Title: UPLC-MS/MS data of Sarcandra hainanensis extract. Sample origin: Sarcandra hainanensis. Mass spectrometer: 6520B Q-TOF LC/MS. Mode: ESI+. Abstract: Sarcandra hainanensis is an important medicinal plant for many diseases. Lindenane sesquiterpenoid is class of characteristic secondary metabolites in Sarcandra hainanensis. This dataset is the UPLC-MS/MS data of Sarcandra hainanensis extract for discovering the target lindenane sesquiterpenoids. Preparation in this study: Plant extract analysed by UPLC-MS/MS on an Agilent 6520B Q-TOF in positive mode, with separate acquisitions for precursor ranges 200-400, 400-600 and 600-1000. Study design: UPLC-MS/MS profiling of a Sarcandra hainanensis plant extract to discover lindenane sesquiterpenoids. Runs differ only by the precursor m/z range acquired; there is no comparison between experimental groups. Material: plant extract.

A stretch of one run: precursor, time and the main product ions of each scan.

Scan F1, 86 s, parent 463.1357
strong (>30%): 463.1329
medium (5-30%): 203.0518
weak (<5%): 401.1245 347.1149 311.1867 297.0700 283.0787 283.0406 277.0775 179.0470 177.0340 175.0374 146.1128 112.0513

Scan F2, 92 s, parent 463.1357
strong (>30%): 334.0817 278.0913 277.0789 274.1806 231.1090 207.0018 152.9606 136.9377 134.9544 116.9098 108.9450 106.9932 104.1098 84.9159

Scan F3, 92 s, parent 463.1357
strong (>30%): 290.1731 277.0721 260.0816 249.0725 229.1041 203.0508 158.9200 122.9565 108.9671 104.0996 86.0949
medium (5-30%): 390.3871 262.1188 221.0727

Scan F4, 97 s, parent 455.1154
strong (>30%): 455.1204 274.9813 273.0466 272.9695 176.9859 104.1022 94.9310
medium (5-30%): 360.1371 282.1520 261.0443 248.0107 241.8744 181.0158 176.8779

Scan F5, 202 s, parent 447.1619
strong (>30%): 385.1555 273.0642 245.1187 211.1018 187.0724 147.0791 144.0595 142.0825 131.0790 131.0464 119.0816 111.0912 97.0755 57.0341

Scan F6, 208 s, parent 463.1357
strong (>30%): 319.0828 311.0938 308.1739 291.1765 290.1745 202.1122 167.0686 135.0798 133.0889 123.0741 123.0435 109.0608 93.0668 89.0614

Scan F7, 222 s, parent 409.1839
strong (>30%): 409.1824
medium (5-30%): 327.1175 309.1119 285.1278 285.1013 246.1109 246.0447 245.0424 211.1315 145.0467 137.0591 135.0775 111.0922 97.0727

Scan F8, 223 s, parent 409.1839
strong (>30%): 409.1818
medium (5-30%): 325.0959 285.1064 246.1168 246.0457 211.1245 203.0898 203.0633 145.0567 137.0570 103.0347 97.0791 85.0323 84.0427

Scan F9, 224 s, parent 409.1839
strong (>30%): 209.0968 203.0914 167.0688 162.0607 161.0849 161.0589 149.0614 111.0893 103.0410 97.0752 95.0471 93.0700 85.0276 71.0474

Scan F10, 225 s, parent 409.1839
strong (>30%): 409.1820
medium (5-30%): 211.1290 127.0383 103.0414 99.0437 97.0778
weak (<5%): 327.1243 247.1222 191.0661 187.1146 179.0621 167.0726 163.0499 153.0795

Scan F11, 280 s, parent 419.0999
strong (>30%): 209.0433
medium (5-30%): 210.0450 197.0443 163.0380 153.0526 125.0565 65.0402
weak (<5%): 194.0217 151.0377 148.0130 125.1096 120.0191 93.0331 79.0561

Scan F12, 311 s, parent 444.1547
strong (>30%): 223.0582
medium (5-30%): 224.0622 223.1448 208.0343 207.0289 191.0274 190.0242 163.0359 162.0273 135.0419 107.0484 85.0250
weak (<5%): 183.1205 134.0355

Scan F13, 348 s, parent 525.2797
strong (>30%): 525.2843
medium (5-30%): 305.1346 304.1222 303.1186 245.0378
weak (<5%): 306.1396 305.2137 303.2764 302.0979 285.1614 285.1137 246.0403 230.1203 165.0875

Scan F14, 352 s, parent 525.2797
strong (>30%): 525.2854
medium (5-30%): 305.1344 304.1190 303.1223 245.0405
weak (<5%): 493.1873 483.2170 303.2791 302.1008 301.1065 287.1217 263.1307 246.0387 225.1039

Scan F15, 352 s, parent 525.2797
strong (>30%): 525.2859
medium (5-30%): 303.1221
weak (<5%): 379.1928 305.1310 304.1198 303.2644 302.1095 265.1437 261.1069 245.0404 169.0044 167.0762 153.0862 69.0290

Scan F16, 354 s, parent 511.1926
strong (>30%): 289.1400 288.1276 287.1242 245.0416
medium (5-30%): 291.1480 290.1423 246.0443
weak (<5%): 291.0451

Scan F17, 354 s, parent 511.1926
strong (>30%): 289.1375 288.1290 287.1234 245.0414
medium (5-30%): 291.1405 290.1432 246.0386 203.0654 147.0734 137.0563
weak (<5%): 287.2083 225.0867 147.0385 109.0653

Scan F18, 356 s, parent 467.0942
strong (>30%): 271.1062 259.0219 245.0801 245.0386 223.0637 175.0769 173.1302 147.0463 119.0444 105.0704 93.0707 83.0513 81.0698 60.0812

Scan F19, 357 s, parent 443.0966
strong (>30%): 443.0954 223.0590
medium (5-30%): 387.1055 383.0720 209.0409 207.0637
weak (<5%): 415.0959 327.0800 223.1855

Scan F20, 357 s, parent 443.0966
strong (>30%): 223.0593
medium (5-30%): 443.0901 387.1051 383.0746 327.0838 209.0416 208.0364 207.0639 190.0251 163.0377
weak (<5%): 400.0765 384.0803 355.0753 218.0558

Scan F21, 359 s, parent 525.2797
strong (>30%): 525.2850
medium (5-30%): 305.1318 303.1209 245.0403
weak (<5%): 305.0472 304.1223 303.2805 303.2507 302.1093 246.0435 245.1419 245.1055 223.0464 137.0598

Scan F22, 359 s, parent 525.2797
strong (>30%): 525.2853
medium (5-30%): 303.1220
weak (<5%): 305.1386 304.1329 303.2667 303.2058 245.0398 219.1082 199.1020 173.1161 125.0577 99.0451 74.0583 59.0590

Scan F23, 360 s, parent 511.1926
strong (>30%): 289.1389 288.1263 287.1239 245.0414
medium (5-30%): 291.1392 291.0417 290.1382 289.2660 246.0442 245.1116
weak (<5%): 288.2295 287.2172 151.0358 137.0527

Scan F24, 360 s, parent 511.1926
strong (>30%): 307.1659 291.1605 290.1462 289.1373 288.1251 287.1257 245.0360 242.0506 217.0860 167.0635 131.0816 93.0680 73.0267 59.0610

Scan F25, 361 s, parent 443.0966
strong (>30%): 443.0946 223.0594
medium (5-30%): 387.1040 383.0740 209.0433 207.0641
weak (<5%): 415.1000 327.0854

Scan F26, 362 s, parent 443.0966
strong (>30%): 223.0590
medium (5-30%): 443.0955 387.1083 383.0726 327.0847 209.0441 208.0341 207.0625 190.0247 163.0383 162.0288 107.0465
weak (<5%): 384.0793 355.0767

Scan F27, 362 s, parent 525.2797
strong (>30%): 525.2858
medium (5-30%): 303.1189 245.0404
weak (<5%): 509.2230 305.1279 304.2184 304.1310 303.2534 302.1378 246.0472 245.1192 207.0563 115.0351 89.0564

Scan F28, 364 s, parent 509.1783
strong (>30%): 289.1375 287.1235
medium (5-30%): 509.1756 288.1298 245.0382 151.0376 119.0846 93.0674
weak (<5%): 371.2010 289.2209 287.2489 257.0846 134.0542 84.0886

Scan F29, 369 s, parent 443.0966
strong (>30%): 223.0585 209.0422
medium (5-30%): 443.0965 387.1053 383.0744 355.0758 340.0517 327.0846 218.0564 208.0353 207.0611 190.0273 163.0380 162.0304

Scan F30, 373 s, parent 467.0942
strong (>30%): 245.1060 245.0379 210.0508 97.0804
medium (5-30%): 437.2242 246.0424 245.1356 223.0982 207.0618 173.0993 143.0838 133.0676 107.0828 97.0237

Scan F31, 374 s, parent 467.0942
strong (>30%): 245.1108 210.0493 155.0596 149.1014 133.0614 115.0541 111.1135 111.0866 107.0447 99.0389 97.0745 95.0832 79.0533 67.0554

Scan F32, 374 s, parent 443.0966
strong (>30%): 443.0956 387.1035 247.1317
medium (5-30%): 415.1043 388.1035 383.0715 355.0724 327.0912 248.1343 223.0591 209.0417 207.0622
weak (<5%): 384.0742 229.1204

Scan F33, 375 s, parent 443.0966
strong (>30%): 329.0695 327.0807 312.0557 311.0504 299.0887 285.0798 284.0630 256.0671 238.0621 223.0594 209.0459 207.0667 153.0524 105.0671

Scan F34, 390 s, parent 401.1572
strong (>30%): 177.1217 151.0498 137.0623 135.0807 130.0761 129.0612 107.0756 105.0719 91.0561 83.0483 81.0695 74.0972 69.0334 58.0673

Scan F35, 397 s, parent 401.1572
strong (>30%): 401.1565
medium (5-30%): 366.1090 261.1116 229.1267 206.0554 204.0751 175.0723 147.0836 131.0802 129.0698 127.0719 123.0778 107.0930 95.0488

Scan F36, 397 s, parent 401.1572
strong (>30%): 204.0746 183.1178 149.0572 147.1153 123.0793 117.0649 111.0851 99.0419 95.0839 95.0446 91.0512 81.0667 74.0978 59.0515

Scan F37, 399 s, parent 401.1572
strong (>30%): 223.1456 206.0499 204.0718 191.0519 187.0987 187.0654 147.0394 141.0874 139.0387 135.0784 135.0340 105.0700 97.0680 74.0947

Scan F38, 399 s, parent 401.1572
strong (>30%): 220.0982 213.1141 201.0512 166.0644 159.0668 151.0684 123.0415 121.0852 119.0870 118.0694 117.0688 79.0510 77.0365 67.0553

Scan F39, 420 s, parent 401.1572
strong (>30%): 223.0595 211.0698 169.1026 153.0546 135.0421 119.0462 109.0594 107.0817 97.0711 93.0673 81.0690 81.0292 58.0625 55.0549

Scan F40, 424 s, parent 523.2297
strong (>30%): 298.1225 241.0909 223.0748 208.1097 199.1069 195.0807 169.0999 159.0844 157.0992 145.0997 143.0829 133.1008 131.0843 105.0668

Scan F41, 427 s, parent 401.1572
strong (>30%): 209.0881 204.0757 203.1012 189.0895 185.0955 177.0870 167.0772 145.1018 137.0567 135.0791 123.0804 107.0811 107.0474 79.0554

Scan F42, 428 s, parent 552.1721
strong (>30%): 223.0588 169.0488 151.0382
medium (5-30%): 313.0901 295.0824 224.0606 152.0412
weak (<5%): 97.0283

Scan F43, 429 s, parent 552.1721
strong (>30%): 223.0584 151.0375
medium (5-30%): 224.0663 208.0354 169.0493 152.0409 125.0591 93.0323 81.0343
weak (<5%): 295.0804 225.0634 163.0407 123.0478 85.0274

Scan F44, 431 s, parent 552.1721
strong (>30%): 223.0580 151.0377
medium (5-30%): 313.0942 295.0805 224.0620 169.0488 152.0430
weak (<5%): 223.1877 170.0481

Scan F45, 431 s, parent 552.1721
strong (>30%): 223.0583 151.0374
medium (5-30%): 295.0812 224.0599 169.0492 152.0430
weak (<5%): 127.0354 125.0578 109.0243 93.0355

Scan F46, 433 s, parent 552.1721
strong (>30%): 223.0591 151.0380
medium (5-30%): 313.0906 295.0797 224.0647 223.1657 169.0484 152.0442
weak (<5%): 170.0547 151.1230 127.0346

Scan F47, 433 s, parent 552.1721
strong (>30%): 223.0592 151.0380
medium (5-30%): 295.0839 224.0619 169.0471 152.0399 125.0585
weak (<5%): 223.1854 169.0992 151.1373 123.0441 109.0279 97.0276

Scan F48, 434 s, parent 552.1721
strong (>30%): 223.0585 151.0381
medium (5-30%): 224.0620 208.0344 169.0474 152.0396 125.0577 123.0431 93.0310 81.0329
weak (<5%): 223.1811 190.0239 107.0503

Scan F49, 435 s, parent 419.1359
strong (>30%): 223.0591
medium (5-30%): 224.0613 221.0379 208.0343 193.0464 190.0247 163.0397 162.0610 162.0305 147.0423 137.0559 135.0448 107.0485 97.0739

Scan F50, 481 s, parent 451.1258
strong (>30%): 259.0577 85.0295 71.0489
medium (5-30%): 305.0611 195.0254 153.0182 129.0562 127.0384 123.0407 111.0897 99.0438 97.0748 69.0355 57.0329

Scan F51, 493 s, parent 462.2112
strong (>30%): 167.0691
medium (5-30%): 217.0873 193.0884 191.0697 190.0599 173.0581 168.0701 161.0596 145.0619 127.0534 123.0415 117.0678 115.0509 105.0673

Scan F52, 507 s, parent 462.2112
strong (>30%): 167.0681
medium (5-30%): 217.0835 193.0821 191.0710 190.0625 173.0561 168.0741 156.0554 145.0657 133.0613 127.0517 117.0695 107.0510 74.0613

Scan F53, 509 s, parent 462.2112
strong (>30%): 462.2135 371.1454 217.0846 205.0831 173.0583 167.0679
medium (5-30%): 372.1474 218.0892 193.0825 191.0692 190.0645 174.0562 168.0729 74.0609

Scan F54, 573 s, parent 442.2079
strong (>30%): 247.1308 245.1154 227.1046 199.1102 184.0732
medium (5-30%): 263.1214 249.1458 246.1181 228.1088 217.1224 205.0854 185.0799 171.1128 119.0841

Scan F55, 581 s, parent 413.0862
strong (>30%): 370.0666 355.0405 327.0473 297.0744 281.0412 265.0417 251.0625 237.0484 226.0572 172.0775 170.0683 157.1002 145.1001 107.0489

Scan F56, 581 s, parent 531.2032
strong (>30%): 485.1879 471.1733 439.1856 425.1728 408.1653 407.1639 395.1952 393.1815 381.1821 380.1684 379.1664 363.1698 335.1809
medium (5-30%): 421.1820

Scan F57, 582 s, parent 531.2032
strong (>30%): 407.1579 379.1676 361.1544 336.1771 335.1743 333.1583 320.1509 319.1454 309.1631 307.1410 305.1285 223.0586 93.0684 81.0689

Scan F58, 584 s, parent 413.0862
strong (>30%): 310.0331 297.0760 282.0430 281.0381 265.0493 253.0471 237.0499 185.0637 173.0617 159.0747 137.0574 133.0628 97.0760 69.0697

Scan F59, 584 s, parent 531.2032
strong (>30%): 439.1879 425.1774 407.1568 381.1879 379.1666 223.0670
medium (5-30%): 413.1761 408.1687 393.1785 389.1572 382.1862 361.1572 335.1753 97.0744

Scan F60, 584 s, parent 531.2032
strong (>30%): 425.1725 408.1708 407.1593 381.1761 380.1667 379.1653 361.1560 336.1669 335.1807 223.0600
medium (5-30%): 421.1755 363.1767 321.1553 320.1532

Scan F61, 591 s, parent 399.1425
strong (>30%): 249.0965 173.0963 161.0577 159.0385 148.0781 135.0354 119.0829 117.0646 95.0817 93.0714 85.0657 77.0368 67.0562 58.0687

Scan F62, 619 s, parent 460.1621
strong (>30%): 74.0600
medium (5-30%): 193.0845 179.0649 161.0584 111.0876 56.0508
weak (<5%): 387.1102 263.1265 245.1069 233.1071 229.1168 180.0833 151.0718 133.0604

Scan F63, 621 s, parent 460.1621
strong (>30%): 74.0611 56.0498
medium (5-30%): 245.1158 235.1290 233.1133 193.0906 179.0681 161.0576 133.0620 97.0728
weak (<5%): 119.0811 119.0476 75.0649 59.0598

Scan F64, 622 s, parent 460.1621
strong (>30%): 74.0613 56.0503
medium (5-30%): 209.0536 193.0825 180.0760 161.0594 133.0612 111.0429
weak (<5%): 293.1101 171.0810 167.0629 121.0659 115.0571 109.0709

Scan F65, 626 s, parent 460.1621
strong (>30%): 74.0601
medium (5-30%): 245.1195 193.0830 180.0785 179.0691 161.0582 56.0505
weak (<5%): 387.0974 234.1234 209.0397 194.0903 167.0771 165.0515 151.0396

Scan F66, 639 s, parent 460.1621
strong (>30%): 74.0603
medium (5-30%): 443.1013 387.1110 193.0899 180.0738 179.0686 161.0618 97.0772 56.0509
weak (<5%): 229.1077 201.1194 167.0688 151.0721 75.0659

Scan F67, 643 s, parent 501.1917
strong (>30%): 409.1728 391.1631 363.1720 347.1803 333.1597 317.1281 305.1350 259.0950 243.1021 225.0899 209.0948 197.0961 97.0771 74.0596

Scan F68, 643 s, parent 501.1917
strong (>30%): 332.1503 318.1328 317.1307 259.0974 209.0964 207.1023 195.0813 167.0820 161.0592 143.0877 107.0819 105.0705 85.0281 74.0605

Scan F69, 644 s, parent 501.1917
strong (>30%): 331.1432 319.1216 317.1318 305.1346 303.1088 256.1151 195.0761 185.0931 175.0771 167.0860 155.0806 143.0839 105.0688 74.0602

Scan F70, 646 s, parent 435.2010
strong (>30%): 209.0942 199.1130 169.1041 169.0597 147.0810 142.0806 135.0784 121.0995 121.0622 111.0882 105.0686 99.0748 99.0405 97.0758

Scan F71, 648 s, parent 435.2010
strong (>30%): 272.0921 247.1286 245.1220 227.1037 215.1076 199.1085 191.0957 173.0902 165.0868 155.0681 135.0765 127.0398 111.0913 98.9831

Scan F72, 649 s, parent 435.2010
strong (>30%): 173.0942 167.0697 161.0940 156.0829 135.0787 127.0402 119.0876 117.0686 111.0887 107.0471 99.0459 97.0720 97.0214 81.0700

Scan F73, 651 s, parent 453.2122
strong (>30%): 199.1117 135.0763 127.0400 99.0453
medium (5-30%): 245.1176 227.1020 215.1053 212.0771 187.1096 183.1157 171.1008 159.0993 155.0737 131.0837

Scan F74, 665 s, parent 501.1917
strong (>30%): 431.1473
medium (5-30%): 501.1934 483.1750 455.1755 437.1633 433.1454 432.1492 419.1494 415.1361 391.1617 351.1448 251.1454 213.0779 69.0346

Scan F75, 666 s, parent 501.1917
strong (>30%): 431.1392 351.1140 321.1249 307.1120 295.1062 293.1326 240.0836 173.0931 149.0574 111.0900 107.0832 107.0474 105.0681 69.0348

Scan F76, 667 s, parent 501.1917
strong (>30%): 432.1475 431.1458
medium (5-30%): 415.1564 387.1486 381.1280 365.1419 349.1543 245.1159 161.0930 127.0382 111.0922 107.0830 105.0718 69.0333

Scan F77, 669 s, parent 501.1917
strong (>30%): 431.1469
medium (5-30%): 484.1842 483.1797 473.1904 455.1806 437.1650 432.1511 419.1411 387.1575 291.1522 289.1306 179.0719 111.0973 97.0773

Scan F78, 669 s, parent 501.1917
strong (>30%): 431.1429
medium (5-30%): 483.1707 433.1483 432.1530 431.2537 419.1517 401.1378 373.1479 349.1214 335.1566 313.1237 111.0900 97.0727 69.0351

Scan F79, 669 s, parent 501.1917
strong (>30%): 431.1379 387.1444 325.1316 323.1258 321.1300 308.1165 307.1190 295.1225 223.0646 157.0973 137.0933 125.1055 97.0718 67.0539

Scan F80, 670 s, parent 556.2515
strong (>30%): 522.2191 521.2160 503.2038 443.1824 425.1715 291.1441
medium (5-30%): 556.2487 493.2130 457.2025 433.1937 397.1784 381.1364 335.1308 277.1216

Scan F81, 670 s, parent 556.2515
strong (>30%): 461.1954 397.1758 369.1749 303.0941 291.1389 289.1251 279.1070 277.1177 273.1215 245.1241 231.1125 143.0829 119.0858 105.0704

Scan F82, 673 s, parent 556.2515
strong (>30%): 425.1737 397.1794 379.1613 369.1767 341.1612 291.1414 277.1205 259.1148 245.1290 233.1309 232.1217 231.1164 201.0944 119.0858

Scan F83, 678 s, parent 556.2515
strong (>30%): 457.2002 443.1845 425.1730 397.1748 381.1317 291.1405 289.1371
medium (5-30%): 503.1983 475.2075 444.1825 415.1854 335.1258 321.1121 277.1238

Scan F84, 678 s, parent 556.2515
strong (>30%): 457.1936 443.1844 426.1815 425.1715 415.1907 397.1769 335.1261 321.1125 291.1414 289.1387 277.1218 259.1140 232.1230 231.1161

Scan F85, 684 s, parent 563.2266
strong (>30%): 241.0845 213.0874 137.0586
medium (5-30%): 406.1532 351.1583 307.1431 247.0993 229.1193 227.1040 226.0964 225.0871 217.1160 157.0976 143.0876

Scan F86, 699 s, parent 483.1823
strong (>30%): 211.0684 137.0587
medium (5-30%): 391.1635 376.1408 363.1656 351.1519 335.1421 325.1580 320.1452 197.1026 117.0681 109.0645 97.0721 93.0688

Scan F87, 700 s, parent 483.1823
strong (>30%): 409.1765 383.1909 363.1633 335.1503 319.0966 307.1437 257.1339 226.0999 225.0950 223.0742 169.0959 138.0612 137.0571 105.0702

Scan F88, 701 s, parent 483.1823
strong (>30%): 351.1343 335.1607 321.1591 320.1279 225.0924 211.0739 197.0949 171.1162 159.0816 119.0822 105.0698 97.0777 93.0680 91.0523

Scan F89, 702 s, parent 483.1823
strong (>30%): 409.1737 365.1742 363.1698 348.1393 335.1584 333.1546 226.0948 225.0865 159.1124 143.0852 137.0619 135.0784 97.0739 93.0686

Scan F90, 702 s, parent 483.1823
strong (>30%): 323.1412 320.1522 319.1410 292.1216 282.1349 226.0905 225.0914 223.0784 195.0743 169.0945 137.0578 129.0690 105.0699 79.0519

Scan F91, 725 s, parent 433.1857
strong (>30%): 433.1799 367.0768 192.0777 165.0505 161.0578 160.0556 132.0766 132.0545 121.0944 119.0835 111.0887 97.0767 81.0691 59.0592
